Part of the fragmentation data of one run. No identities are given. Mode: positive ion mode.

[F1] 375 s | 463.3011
(127.034,6),(141.055,6),(156.065,6),(217.048,6),(220.176,5),(246.727,7),(261.945,5),(264.279,5),
(265.005,6),(354.397,6),(377.191,6),(450.201,6),(455.364,7),(463.301,100)

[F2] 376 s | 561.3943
(177.128,5),(230.036,6),(232.785,5),(244.120,5),(330.963,5),(366.065,5),(373.202,5),(427.166,6),
(427.314,5),(438.462,5),(441.225,5),(542.948,5),(559.636,5),(561.394,100)

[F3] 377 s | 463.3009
(128.031,8),(131.989,7),(133.066,7),(156.080,7),(171.075,6),(215.082,10),(216.064,7),(221.143,8),
(249.838,11),(282.957,7),(293.360,8),(361.060,8),(379.833,7),(463.298,100)

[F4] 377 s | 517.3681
(129.994,4),(276.129,4),(311.987,4),(315.198,5),(321.027,5),(328.841,6),(344.208,5),(350.190,6),
(392.671,5),(393.310,4),(414.926,5),(428.220,4),(472.546,4),(517.369,100)

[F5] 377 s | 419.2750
(139.070,19),(142.088,17),(151.149,18),(187.067,18),(202.102,16),(212.846,16),(236.104,18),(290.245,25),
(293.137,24),(309.881,20),(313.198,18),(321.220,22),(333.181,39),(419.273,100)

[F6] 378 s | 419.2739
(162.967,16),(200.106,18),(207.155,17),(213.070,17),(244.213,16),(278.170,24),(283.259,19),(291.233,18),
(294.144,19),(303.229,17),(315.177,15),(361.828,19),(372.295,17),(419.277,100)

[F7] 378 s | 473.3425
(133.066,5),(151.185,5),(185.096,5),(186.896,5),(251.044,5),(287.981,5),(290.293,7),(321.209,5),
(335.950,5),(346.364,6),(347.198,5),(378.070,6),(389.153,6),(473.342,100)

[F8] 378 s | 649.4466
(304.144,11),(321.359,10),(355.822,10),(361.181,9),(388.929,10),(402.953,9),(462.771,9),(498.284,9),
(499.240,11),(499.449,10),(509.952,9),(549.577,9),(600.383,13),(649.447,100)

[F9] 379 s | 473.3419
(163.145,10),(174.997,11),(175.020,8),(199.951,9),(223.074,9),(259.977,9),(271.131,7),(331.180,8),
(335.745,7),(338.285,7),(373.190,7),(462.933,11),(468.263,7),(473.343,100)

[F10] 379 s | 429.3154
(102.090,10),(158.968,9),(186.089,10),(209.900,12),(246.092,9),(282.183,9),(295.761,9),(306.192,9),
(309.251,12),(311.296,13),(315.117,9),(317.279,9),(379.806,10),(429.316,100)

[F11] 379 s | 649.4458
(199.971,27),(237.170,24),(301.142,31),(314.237,35),(349.274,29),(356.878,24),(391.914,28),(394.653,28),
(428.747,27),(528.034,25),(562.285,24),(581.471,24),(619.594,43),(649.441,100)

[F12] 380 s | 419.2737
(107.087,71),(156.944,59),(159.143,68),(225.049,87),(246.930,59),(272.174,75),(295.156,95),(319.168,70),
(329.144,61),(334.172,100),(339.879,79),(347.161,96),(355.195,68),(414.075,77)

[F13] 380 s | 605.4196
(136.003,10),(145.062,8),(199.080,9),(232.898,9),(253.874,8),(254.153,9),(297.231,8),(316.245,8),
(325.195,9),(347.168,8),(356.179,8),(407.781,7),(424.181,7),(605.423,100)

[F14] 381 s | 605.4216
(171.093,17),(179.174,13),(183.211,16),(245.107,12),(251.868,12),(258.183,13),(288.066,16),(318.894,13),
(347.157,18),(397.791,13),(464.502,13),(536.230,13),(573.317,13),(605.421,100)

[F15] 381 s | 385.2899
(68.914,23),(116.101,19),(123.967,20),(163.158,19),(201.113,24),(217.110,20),(232.968,27),(242.115,21),
(282.920,19),(283.024,19),(305.169,19),(323.832,21),(382.865,22),(385.291,100)

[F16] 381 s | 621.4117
(240.847,23),(293.210,24),(337.191,26),(356.983,28),(367.274,24),(386.816,24),(390.288,21),(402.953,21),
(421.373,26),(508.982,24),(615.721,23),(619.306,29),(619.440,44),(621.419,100)

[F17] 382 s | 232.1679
(95.085,13),(106.063,14),(147.080,11),(147.110,23),(157.098,13),(158.096,14),(174.100,13),(175.031,12),
(201.113,12),(207.087,21),(216.136,83),(217.144,67),(218.147,15),(232.165,100)

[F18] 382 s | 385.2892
(109.100,14),(121.051,11),(153.125,10),(184.109,11),(216.863,12),(225.017,11),(231.079,11),(268.930,10),
(275.171,17),(286.170,11),(306.078,13),(368.350,11),(382.748,13),(385.288,100)

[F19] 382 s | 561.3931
(174.952,14),(311.221,16),(340.158,21),(354.131,15),(361.192,23),(363.063,16),(391.119,16),(392.912,19),
(423.378,14),(435.761,18),(441.288,16),(442.782,15),(457.456,15),(561.392,100)

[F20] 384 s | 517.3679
(91.064,9),(101.947,9),(107.101,12),(136.095,9),(167.079,9),(220.141,10),(255.163,9),(291.107,9),
(301.157,13),(307.140,12),(377.981,9),(433.930,10),(479.263,10),(517.366,100)

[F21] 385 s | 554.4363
(102.090,30),(123.114,30),(223.086,10),(272.930,12),(283.261,75),(284.258,22),(300.291,11),(340.319,100),
(341.319,44),(342.324,20),(366.885,11),(384.046,12),(387.251,10),(415.219,13)

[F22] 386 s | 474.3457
(77.049,28),(77.997,28),(171.028,26),(177.120,27),(204.845,24),(288.915,23),(289.084,26),(312.286,26),
(313.311,28),(332.116,23),(360.865,24),(372.756,29),(430.274,29),(474.348,100)

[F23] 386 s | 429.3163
(90.979,8),(105.065,8),(129.065,8),(138.985,8),(145.098,9),(186.989,8),(197.829,10),(214.158,9),
(216.125,10),(231.236,9),(244.026,8),(311.305,10),(315.187,8),(429.316,100)

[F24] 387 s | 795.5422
(129.989,17),(315.145,17),(464.691,17),(501.172,17),(510.429,17),(515.243,17),(567.844,18),(597.709,17),
(659.745,18),(668.006,19),(679.450,23),(745.294,17),(751.976,16),(795.541,100)

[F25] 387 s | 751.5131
(288.231,4),(312.293,5),(391.256,5),(425.342,5),(430.728,4),(467.342,5),(569.320,4),(681.578,4),
(693.341,4),(706.336,5),(711.338,5),(712.414,4),(715.517,4),(751.516,100)

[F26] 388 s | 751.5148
(177.107,4),(182.812,4),(276.105,4),(315.852,4),(384.151,5),(386.914,4),(439.780,5),(488.236,4),
(604.081,5),(662.644,4),(709.460,4),(736.841,4),(742.579,4),(751.516,100)

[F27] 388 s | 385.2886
(121.101,11),(183.071,13),(214.024,11),(245.122,12),(261.813,11),(279.260,12),(295.138,11),(307.140,14),
(310.214,13),(312.286,10),(338.281,12),(345.224,11),(350.108,13),(385.293,100)

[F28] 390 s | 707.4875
(155.102,3),(175.036,3),(186.070,3),(199.150,3),(255.972,4),(258.183,4),(371.025,3),(420.471,4),
(460.774,4),(584.725,4),(603.440,4),(614.793,3),(692.655,3),(707.489,100)

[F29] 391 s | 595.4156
(139.892,10),(155.042,11),(201.062,10),(235.796,14),(259.868,13),(261.176,11),(304.367,11),(309.204,100),
(310.210,35),(338.204,13),(363.162,13),(413.266,11),(423.054,11),(540.752,13)

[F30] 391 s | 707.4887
(207.055,13),(277.112,13),(282.074,14),(288.925,13),(306.168,14),(309.199,14),(310.200,15),(371.148,15),
(408.103,17),(555.111,17),(613.328,13),(701.557,17),(703.472,16),(707.486,100)

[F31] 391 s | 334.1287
(119.088,46),(133.099,46),(146.099,46),(147.068,48),(155.000,42),(168.092,47),(194.101,46),(207.044,48),
(225.091,41),(231.052,41),(234.054,40),(266.130,100),(278.067,40),(281.146,72)

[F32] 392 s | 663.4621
(161.958,2),(250.111,3),(251.076,3),(255.921,2),(258.292,3),(377.171,4),(385.237,3),(441.012,2),
(458.393,3),(481.247,4),(495.270,2),(522.720,3),(621.033,2),(663.464,100)

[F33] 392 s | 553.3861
(133.087,38),(149.134,47),(245.811,38),(269.191,50),(291.209,45),(312.163,44),(313.178,100),(314.183,38),
(315.195,41),(342.876,44),(423.890,41),(439.788,38),(477.361,37),(551.352,44)

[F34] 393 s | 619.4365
(225.073,2),(299.363,2),(308.142,2),(310.207,2),(331.836,2),(352.160,2),(416.721,2),(437.228,3),
(491.122,2),(506.843,2),(507.336,2),(528.410,2),(532.150,2),(619.437,100)

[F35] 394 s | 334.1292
(103.052,42),(105.057,28),(134.108,29),(143.008,32),(197.081,45),(198.065,28),(225.130,32),(238.095,36),
(238.120,40),(260.054,40),(266.128,100),(267.099,28),(267.132,39),(281.143,39)

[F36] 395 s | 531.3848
(104.998,8),(107.002,3),(156.075,3),(234.873,4),(268.203,4),(269.890,3),(345.199,4),(370.826,3),
(386.120,3),(397.196,3),(417.225,4),(465.262,3),(527.619,3),(531.385,100)

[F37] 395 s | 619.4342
(190.132,22),(247.897,19),(313.173,19),(337.250,19),(365.126,26),(375.332,21),(400.802,19),(419.064,20),
(430.864,24),(442.962,21),(480.719,19),(534.025,28),(617.362,26),(619.431,100)

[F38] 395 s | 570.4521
(109.100,39),(123.118,38),(133.084,43),(200.140,33),(309.171,34),(311.218,50),(312.311,53),(315.152,35),
(355.338,43),(364.966,42),(368.350,100),(394.365,34),(531.379,44),(567.299,34)

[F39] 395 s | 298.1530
(97.055,37),(104.056,30),(116.930,30),(119.087,33),(120.091,52),(121.033,29),(135.079,43),(171.063,30),
(196.072,51),(198.124,33),(214.092,48),(215.135,31),(225.244,32),(242.092,100)

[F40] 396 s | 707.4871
(78.963,29),(154.993,19),(157.100,22),(168.138,22),(218.120,23),(218.902,22),(226.956,20),(267.138,26),
(302.792,20),(305.062,20),(316.840,21),(367.205,20),(480.815,22),(707.488,100)

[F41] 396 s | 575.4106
(142.079,9),(152.832,9),(207.207,10),(244.736,10),(291.206,9),(292.144,8),(370.926,11),(393.287,8),
(395.908,8),(416.684,9),(489.337,9),(509.921,9),(573.322,10),(575.414,100)

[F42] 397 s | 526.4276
(133.085,100),(175.946,44),(215.079,40),(219.053,42),(221.143,41),(268.190,40),(301.143,41),(305.159,46),
(311.306,58),(315.124,42),(349.874,43),(351.104,55),(361.166,41),(369.329,44)

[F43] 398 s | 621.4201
(150.127,18),(302.855,11),(309.206,9),(331.177,10),(373.079,10),(419.317,9),(509.912,13),(543.074,9),
(612.249,9),(617.896,9),(619.433,100),(619.522,9),(619.817,10),(621.417,27)

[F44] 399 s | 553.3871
(115.966,23),(117.958,27),(122.095,23),(141.006,21),(150.931,21),(184.124,24),(220.963,21),(313.178,100),
(361.287,22),(433.948,22),(550.319,24),(551.366,24),(551.464,30),(553.384,22)

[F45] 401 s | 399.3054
(95.085,8),(121.066,8),(147.090,12),(162.171,14),(175.015,9),(233.223,11),(268.199,10),(274.125,8),
(340.257,7),(345.243,7),(356.318,7),(360.191,7),(396.423,8),(399.302,100)

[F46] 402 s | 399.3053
(94.992,10),(122.095,10),(156.135,9),(174.132,10),(177.094,10),(180.150,11),(212.992,9),(215.056,12),
(217.104,9),(224.101,11),(249.152,10),(390.096,10),(391.072,12),(399.306,100)

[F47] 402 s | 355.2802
(105.065,20),(109.100,26),(130.999,17),(174.886,14),(178.857,22),(188.019,20),(210.048,17),(212.057,22),
(257.038,20),(257.072,23),(320.268,20),(323.056,16),(342.972,18),(355.276,100)

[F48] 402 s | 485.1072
(117.096,77),(145.052,53),(152.999,59),(188.967,57),(196.946,60),(285.057,73),(315.103,57),(344.212,67),
(356.108,60),(361.242,49),(372.956,55),(440.164,68),(482.458,52),(485.108,100)

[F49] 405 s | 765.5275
(244.147,6),(309.195,6),(313.176,6),(368.361,5),(392.261,5),(405.165,5),(449.027,8),(494.386,7),
(505.552,6),(526.357,6),(578.642,7),(620.461,5),(625.194,5),(765.529,100)

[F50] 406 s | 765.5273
(111.078,9),(156.954,10),(258.132,9),(269.874,8),(279.839,8),(309.216,10),(427.240,9),(493.237,8),
(503.577,9),(566.768,8),(580.512,13),(717.760,9),(731.907,10),(765.530,100)

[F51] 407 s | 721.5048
(191.025,12),(252.870,11),(287.141,10),(288.198,12),(291.236,11),(307.039,11),(369.822,10),(399.182,10),
(424.751,12),(459.250,15),(469.388,10),(484.734,12),(503.345,10),(721.506,100)

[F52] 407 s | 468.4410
(107.083,42),(107.968,43),(129.106,43),(174.949,42),(185.113,47),(193.196,44),(220.253,50),(225.133,42),
(257.234,39),(272.197,43),(311.358,46),(312.299,100),(461.274,43),(468.440,39)

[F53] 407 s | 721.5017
(162.988,5),(197.077,6),(243.915,6),(282.218,5),(283.263,6),(312.054,6),(313.184,5),(329.123,5),
(413.259,6),(421.820,6),(475.276,5),(525.298,7),(669.712,6),(721.505,100)

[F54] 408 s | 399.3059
(130.121,21),(148.149,16),(165.188,17),(171.104,16),(191.179,14),(270.781,15),(277.195,18),(296.289,22),
(330.207,15),(331.706,16),(342.166,15),(357.778,15),(397.340,18),(399.303,100)

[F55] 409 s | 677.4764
(175.076,3),(214.108,3),(379.853,3),(481.251,4),(482.157,3),(526.025,4),(561.342,4),(576.434,4),
(590.883,4),(614.349,3),(642.463,4),(661.214,3),(675.544,3),(677.481,100)

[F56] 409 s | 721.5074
(122.098,15),(133.085,13),(158.970,16),(267.161,15),(290.188,13),(327.940,18),(329.112,14),(342.085,18),
(378.048,15),(394.358,14),(490.316,16),(569.354,15),(584.764,19),(721.503,100)

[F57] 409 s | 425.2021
(116.978,18),(121.095,19),(133.066,27),(149.130,18),(153.022,19),(184.164,21),(184.994,100),(207.141,20),
(211.076,19),(239.863,18),(254.078,27),(257.008,24),(281.076,20),(295.197,46)

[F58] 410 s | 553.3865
(133.082,17),(157.011,15),(169.118,14),(207.035,14),(215.094,14),(267.141,16),(284.179,14),(305.194,15),
(313.179,100),(314.174,32),(319.919,14),(361.790,14),(424.771,16),(453.946,18)

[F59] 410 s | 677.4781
(148.118,6),(195.196,7),(257.036,7),(269.864,7),(332.863,6),(389.939,6),(463.876,6),(468.048,6),
(481.265,7),(492.742,6),(550.889,6),(632.257,6),(636.347,6),(677.479,100)

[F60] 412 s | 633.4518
(194.157,3),(235.206,4),(243.120,3),(253.871,3),(294.934,3),(330.808,3),(368.133,3),(370.240,3),
(379.895,3),(387.874,4),(443.059,4),(479.987,3),(491.572,3),(633.451,100)

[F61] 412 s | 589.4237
(293.179,5),(308.261,5),(332.152,5),(345.206,5),(352.956,6),(393.211,7),(424.099,5),(497.259,5),
(541.627,6),(569.625,5),(581.289,5),(582.388,5),(587.440,5),(589.424,100)

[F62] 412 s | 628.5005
(132.979,76),(133.087,93),(141.917,82),(167.872,100),(191.173,85),(221.137,87),(244.036,80),(265.151,96),
(411.108,80),(425.145,91),(426.200,75),(486.286,93),(495.126,85),(528.250,75)

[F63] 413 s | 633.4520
(159.938,17),(169.048,17),(208.993,19),(221.140,17),(250.137,18),(291.226,15),(353.255,16),(401.930,20),
(407.275,15),(430.777,22),(479.402,21),(578.226,16),(609.479,19),(633.449,100)

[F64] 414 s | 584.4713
(52.962,40),(123.116,32),(133.087,50),(157.091,33),(172.923,35),(177.113,34),(231.143,30),(243.150,31),
(247.239,31),(311.287,53),(368.357,100),(369.336,33),(395.908,36),(472.243,29)

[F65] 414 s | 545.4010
(120.091,7),(203.105,7),(301.142,7),(329.105,10),(337.890,11),(338.706,7),(349.189,14),(376.242,8),
(381.068,8),(393.160,7),(403.224,9),(407.183,10),(543.417,8),(545.399,100)

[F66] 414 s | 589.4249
(116.060,5),(264.927,5),(285.969,6),(309.209,6),(316.210,6),(344.378,5),(382.024,5),(414.213,6),
(442.288,5),(472.356,5),(527.331,6),(549.129,8),(553.326,5),(589.424,100)

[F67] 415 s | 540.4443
(91.051,100),(117.092,86),(226.048,72),(239.148,77),(247.249,79),(339.135,77),(347.113,74),(349.182,74),
(395.484,93),(416.067,74),(453.344,86),(491.325,79),(521.333,84),(538.390,79)

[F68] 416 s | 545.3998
(197.192,4),(221.149,4),(234.157,4),(270.306,6),(276.788,5),(300.894,4),(328.895,4),(350.175,4),
(392.368,4),(481.479,5),(495.255,4),(541.521,4),(543.551,4),(545.400,100)

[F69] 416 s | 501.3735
(179.120,4),(191.936,3),(233.156,4),(241.898,3),(254.198,3),(264.131,3),(305.155,10),(371.037,4),
(408.180,4),(413.315,4),(423.849,3),(461.428,3),(464.288,4),(501.374,100)

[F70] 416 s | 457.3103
(95.081,55),(118.069,48),(173.877,47),(180.185,47),(202.091,47),(205.118,53),(216.937,53),(231.076,70),
(255.057,100),(288.894,55),(311.155,48),(384.257,51),(401.249,55),(405.281,64)

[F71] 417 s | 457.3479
(55.977,7),(121.027,7),(151.146,6),(165.058,7),(187.149,7),(195.173,6),(285.131,7),(312.905,8),
(340.180,6),(351.055,7),(368.381,7),(418.262,7),(436.277,7),(457.347,100)

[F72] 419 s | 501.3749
(123.118,16),(135.113,23),(153.046,20),(183.015,17),(187.065,19),(188.153,17),(203.099,16),(226.953,18),
(259.173,17),(263.129,20),(279.190,22),(421.231,18),(425.260,18),(501.371,100)

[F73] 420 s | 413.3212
(109.104,8),(152.970,6),(161.090,9),(173.067,7),(217.106,7),(254.119,8),(276.096,7),(286.174,7),
(300.225,7),(336.205,7),(351.174,8),(371.236,7),(391.146,7),(413.322,100)

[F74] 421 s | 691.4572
(129.987,11),(135.840,11),(197.063,12),(210.036,11),(250.180,11),(269.868,12),(313.184,12),(369.203,14),
(377.297,13),(464.207,12),(647.477,12),(688.340,12),(689.186,13),(691.452,100)

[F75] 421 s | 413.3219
(121.094,22),(140.897,16),(145.064,16),(159.063,13),(167.140,13),(179.019,16),(212.106,15),(213.145,16),
(223.145,13),(279.166,13),(297.118,14),(313.014,16),(385.158,12),(413.316,100)

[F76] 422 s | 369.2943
(83.900,24),(108.082,24),(163.026,25),(178.112,24),(184.106,23),(224.102,23),(227.099,26),(245.125,22),
(246.123,27),(303.069,21),(320.079,23),(324.316,21),(327.060,32),(369.297,100)

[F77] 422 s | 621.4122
(104.982,30),(115.041,30),(184.890,30),(221.184,27),(252.882,34),(289.121,25),(343.005,35),(464.330,25),
(530.255,27),(550.445,26),(554.248,30),(596.430,27),(619.400,39),(621.413,100)

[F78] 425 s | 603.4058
(115.071,16),(157.101,15),(158.968,11),(169.073,12),(182.904,14),(183.001,12),(184.891,12),(220.194,14),
(240.223,12),(285.242,15),(309.254,14),(313.205,13),(359.881,12),(603.405,100)

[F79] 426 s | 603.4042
(89.947,28),(109.106,30),(131.046,31),(149.132,29),(198.188,26),(272.256,27),(311.281,27),(333.801,26),
(335.199,28),(458.862,28),(507.964,28),(578.356,27),(600.346,32),(603.408,100)

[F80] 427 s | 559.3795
(103.019,28),(143.971,24),(162.904,25),(178.032,26),(184.878,26),(192.035,25),(216.928,24),(351.126,27),
(371.355,26),(393.989,31),(422.310,27),(460.308,30),(469.397,29),(559.380,100)

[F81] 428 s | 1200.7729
(155.052,25),(204.139,21),(219.173,24),(236.980,21),(423.865,23),(506.681,25),(526.339,30),(576.113,21),
(595.351,21),(614.363,33),(686.456,33),(754.188,21),(830.278,28),(1200.758,100)

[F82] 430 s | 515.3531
(107.966,26),(112.955,26),(157.096,21),(183.117,19),(185.885,26),(191.096,23),(231.152,22),(263.148,20),
(268.141,23),(386.230,22),(427.422,23),(470.312,30),(488.703,23),(515.352,100)

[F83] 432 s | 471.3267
(137.019,17),(163.148,22),(182.891,21),(235.054,17),(273.124,17),(300.984,17),(301.129,19),(308.195,20),
(324.120,21),(368.348,17),(403.001,17),(458.990,17),(468.479,21),(471.328,100)

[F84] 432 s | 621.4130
(129.985,25),(186.225,33),(209.128,27),(216.067,31),(218.861,30),(264.086,31),(321.045,26),(337.093,30),
(465.451,27),(491.246,35),(513.253,29),(577.189,26),(619.473,48),(621.411,100)

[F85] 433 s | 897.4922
(125.054,14),(151.063,14),(163.125,14),(181.108,14),(240.108,18),(330.213,24),(458.263,19),(591.291,15),
(596.387,14),(619.288,19),(753.414,16),(754.420,26),(835.473,17),(897.499,100)

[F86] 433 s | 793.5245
(171.117,19),(199.114,18),(200.955,25),(265.965,20),(270.699,27),(314.217,22),(352.220,18),(373.130,22),
(441.193,22),(481.397,20),(498.276,23),(667.987,25),(791.380,19),(793.532,100)

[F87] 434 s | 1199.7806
(219.180,44),(281.263,44),(378.834,36),(456.278,33),(524.857,38),(572.984,40),(614.986,36),(756.553,36),
(772.457,39),(777.877,36),(831.180,40),(897.484,56),(898.008,38),(1199.786,100)

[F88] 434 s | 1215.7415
(197.970,24),(279.141,25),(391.088,25),(419.228,24),(490.267,22),(526.673,22),(549.167,24),(635.876,25),
(659.526,33),(686.447,26),(741.415,23),(821.448,33),(897.516,26),(1215.743,100)

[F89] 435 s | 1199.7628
(174.127,60),(219.172,77),(226.950,85),(346.776,83),(381.299,100),(551.240,65),(624.594,71),(739.531,85),
(802.370,73),(824.543,65),(877.809,62),(921.566,71),(1156.736,63),(1184.582,83)

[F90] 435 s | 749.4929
(116.110,32),(125.134,24),(184.885,22),(203.097,24),(234.176,30),(308.192,24),(326.223,28),(337.195,24),
(444.896,24),(596.344,28),(693.352,30),(710.390,62),(711.367,30),(749.496,100)

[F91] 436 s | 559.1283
(119.084,26),(156.090,35),(174.092,33),(175.094,35),(185.075,32),(231.076,30),(283.266,37),(286.006,34),
(301.056,36),(302.059,32),(331.887,28),(345.092,26),(356.059,32),(559.123,100)

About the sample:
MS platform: maXis
Dose: 10 µM
Extract: methanol
Run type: standard
Dataset: NIH Pharmacologically Active Library
